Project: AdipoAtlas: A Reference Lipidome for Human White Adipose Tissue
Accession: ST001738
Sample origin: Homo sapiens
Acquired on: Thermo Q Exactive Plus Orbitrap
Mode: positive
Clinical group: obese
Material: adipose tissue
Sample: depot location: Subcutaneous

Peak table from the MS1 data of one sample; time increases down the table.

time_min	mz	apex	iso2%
14.45	199.119	5.5e5	-
14.45	284.162	5.4e5	-
14.45	260.162	5.3e5	-
14.45	244.131	5.1e5	-
14.45	246.146	5.0e5	-
14.45	235.167	4.9e5	-
14.45	249.146	4.8e5	-
14.45	170.129	4.8e5	-
14.45	155.974	4.8e5	-
14.45	286.178	4.6e5	-
14.47	160.074	9.7e5	-
14.48	164.921	4.8e5	-
14.58	199.999	1.2e6	-
14.58	202.994	8.3e5	-
14.58	158.013	5.7e5	-
14.59	181.029	2.0e6	-
14.63	186.996	1.2e6	-
14.63	202.975	9.3e5	-
14.63	268.999	6.9e5	-
14.63	164.921	6.1e5	-
14.63	218.949	6.0e5	-
14.66	160.074	1.1e6	-
14.75	160.074	9.4e5	-
14.75	214.085	6.1e5	-
14.78	181.029	1.7e6	-
14.78	165.051	5.9e5	-
14.80	169.145	4.5e5	-
14.82	160.074	8.6e5	-
14.87	155.974	5.5e5	-
14.88	159.970	2.4e6	-
14.88	175.985	1.5e6	-
14.88	202.994	1.0e6	-
14.88	158.013	8.5e5	-
14.88	158.973	7.3e5	-
14.88	177.981	5.2e5	-
14.88	183.062	5.0e5	-
14.90	231.135	1.3e6	-
14.90	219.135	9.8e5	-
14.90	168.113	6.5e5	-
14.90	205.120	6.4e5	-
14.91	171.124	7.7e5	-
14.91	222.135	6.5e5	-
14.92	214.084	5.8e5	-
14.93	162.090	7.0e5	-
14.93	164.921	4.6e5	-
14.94	181.029	1.8e6	-
14.94	186.996	7.4e5	-
